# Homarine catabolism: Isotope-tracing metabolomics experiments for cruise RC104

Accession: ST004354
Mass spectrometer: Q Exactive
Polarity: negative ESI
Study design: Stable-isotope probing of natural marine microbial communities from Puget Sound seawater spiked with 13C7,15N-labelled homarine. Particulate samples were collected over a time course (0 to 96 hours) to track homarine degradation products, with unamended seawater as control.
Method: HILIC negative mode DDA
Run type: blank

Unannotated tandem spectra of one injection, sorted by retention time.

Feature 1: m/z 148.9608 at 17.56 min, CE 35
1. 148.9609(1000)
2. 74.9926(553)
3. 106.0398(51)
4. 75.9933(16)
5. 107.0430(13)

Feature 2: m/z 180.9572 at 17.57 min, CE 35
1. 74.9926(1000)
2. 140.9645(486)
3. 158.9752(164)
4. 180.9572(40)

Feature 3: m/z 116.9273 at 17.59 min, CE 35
1. 116.9274(1000)
2. 99.9246(175)
3. 90.0085(95)
4. 73.0282(73)
5. 90.9702(14)
6. 65.0133(9)
7. 67.0466(8)
8. 90.0334(7)
9. 55.8933(7)
10. 87.0108(6)

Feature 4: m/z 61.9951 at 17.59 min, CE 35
1. 61.9871(1000)
2. 61.9952(327)
3. 60.9919(6)

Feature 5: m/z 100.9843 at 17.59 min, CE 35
1. 74.9926(1000)
2. 58.0286(712)
3. 56.9945(702)
4. 60.9919(423)
5. 66.9003(149)
6. 69.9547(137)

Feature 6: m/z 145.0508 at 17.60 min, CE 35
1. 118.0399(1000)
2. 145.0509(379)
3. 100.9248(111)
4. 77.0134(63)
5. 91.0454(46)

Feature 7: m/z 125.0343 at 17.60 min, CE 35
1. 125.0347(1000)
2. 67.0289(394)
3. 68.0130(351)
4. 89.9304(340)
5. 64.0435(325)
6. 64.0160(310)
7. 101.9149(306)

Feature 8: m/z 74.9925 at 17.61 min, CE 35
1. 74.9925(1000)
2. 59.9660(15)

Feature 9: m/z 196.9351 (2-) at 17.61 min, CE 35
1. 156.9423(1000)
2. 90.9701(574)
3. 74.9925(281)
4. 200.9322(179)
5. 140.9645(172)
6. 80.9639(127)
7. 219.6269(71)
8. 156.9086(70)
9. 222.9143(57)
10. 158.9750(57)

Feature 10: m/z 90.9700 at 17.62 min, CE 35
1. 90.9701(1000)
2. 74.9895(115)
3. 50.0024(50)
4. 59.9661(14)
5. 64.0180(12)
6. 51.9164(7)
7. 63.9766(7)

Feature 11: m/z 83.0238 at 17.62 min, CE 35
1. 83.0238(1000)
2. 65.0133(13)
3. 56.0004(6)
4. 68.0005(5)

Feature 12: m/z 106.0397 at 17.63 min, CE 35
1. 106.0398(1000)
2. 65.0133(146)
3. 64.0180(110)
4. 79.0289(10)
5. 59.9952(5)

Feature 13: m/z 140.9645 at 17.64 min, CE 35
1. 74.9926(1000)
2. 63.9612(62)
3. 140.9649(22)

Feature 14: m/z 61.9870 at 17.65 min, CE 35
1. 61.9871(1000)
2. 61.9952(338)
3. 60.9919(7)

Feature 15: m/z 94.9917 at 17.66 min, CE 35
1. 76.9688(1000)
2. 94.9917(735)

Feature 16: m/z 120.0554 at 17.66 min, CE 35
1. 120.0555(1000)
2. 94.9917(148)
3. 61.9871(50)
4. 79.0289(48)
5. 65.0132(48)
6. 105.0320(19)
7. 93.0079(15)
8. 93.0444(12)
9. 71.0456(11)
10. 87.0053(11)

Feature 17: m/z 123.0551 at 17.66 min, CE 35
1. 123.0552(1000)
2. 81.0445(858)
3. 56.9945(266)
4. 82.0285(200)
5. 65.0133(132)
6. 58.0286(122)
7. 59.9841(115)
8. 64.0181(94)
9. 96.0442(74)
10. 79.0290(72)

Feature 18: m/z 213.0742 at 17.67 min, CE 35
1. 213.0779(1000)
2. 64.9690(205)
3. 149.1155(121)
4. 63.9612(98)
5. 147.0999(73)
6. 142.0040(47)
7. 141.0005(35)
8. 93.0526(33)
9. 92.0493(27)
10. 136.0427(24)

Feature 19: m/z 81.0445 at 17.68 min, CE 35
1. 81.0446(1000)
2. 65.0133(184)
3. 64.0180(55)
4. 78.9579(12)
5. 64.0928(9)
6. 78.1086(8)

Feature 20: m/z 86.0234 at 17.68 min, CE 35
1. 86.0235(1000)
2. 63.8992(78)
3. 65.3218(73)
4. 83.6168(67)
5. 64.1248(66)
6. 53.6679(59)

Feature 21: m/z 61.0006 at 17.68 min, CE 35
1. 60.9919(1000)

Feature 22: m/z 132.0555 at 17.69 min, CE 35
1. 91.0289(1000)
2. 132.0556(824)
3. 67.0289(655)
4. 105.0445(325)
5. 81.0445(215)
6. 65.0132(162)
7. 93.0000(94)
8. 64.0181(81)
9. 74.9924(48)
10. 77.0132(34)

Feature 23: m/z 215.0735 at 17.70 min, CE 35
1. 215.0735(1000)
2. 148.9609(386)
3. 66.9648(212)
4. 149.1154(128)
5. 65.9570(104)
6. 174.9404(91)
7. 147.0998(83)
8. 192.9511(76)
9. 143.9998(46)
10. 93.0527(42)

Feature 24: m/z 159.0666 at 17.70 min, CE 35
1. 118.9409(1000)
2. 78.9176(609)
3. 74.9925(515)
4. 106.0398(433)
5. 159.0666(395)
6. 65.0133(300)
7. 132.0555(258)
8. 136.9515(243)
9. 90.9701(180)
10. 118.0399(171)

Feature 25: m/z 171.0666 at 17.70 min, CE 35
1. 171.0666(1000)
2. 144.0557(406)
3. 65.0132(361)
4. 105.0447(210)
5. 89.0132(208)
6. 130.0397(176)
7. 106.0399(96)
8. 129.0448(84)
9. 127.0754(68)
10. 148.9607(60)

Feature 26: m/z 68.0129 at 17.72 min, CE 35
1. 68.0130(1000)
2. 50.0024(357)
3. 65.9973(34)

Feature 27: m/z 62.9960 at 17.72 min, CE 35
1. 62.9961(1000)
2. 60.9919(7)

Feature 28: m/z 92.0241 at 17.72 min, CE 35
1. 65.0133(1000)
2. 92.0241(629)
3. 50.0024(77)
4. 51.0057(25)

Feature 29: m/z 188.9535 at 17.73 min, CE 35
1. 148.9610(1000)
2. 74.9926(167)
3. 188.9539(113)
4. 174.9405(97)
5. 56.9946(76)
6. 90.9701(56)
7. 147.0667(34)
8. 162.0665(33)
9. 132.9836(32)
10. 106.0400(30)

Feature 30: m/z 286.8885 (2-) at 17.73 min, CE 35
1. 273.8989(1000)
2. 246.9298(641)
3. 286.8887(450)
4. 260.9091(425)
5. 74.9926(323)
6. 206.9371(258)
7. 240.9133(231)
8. 224.9478(228)
9. 180.9578(172)
10. 274.3995(114)
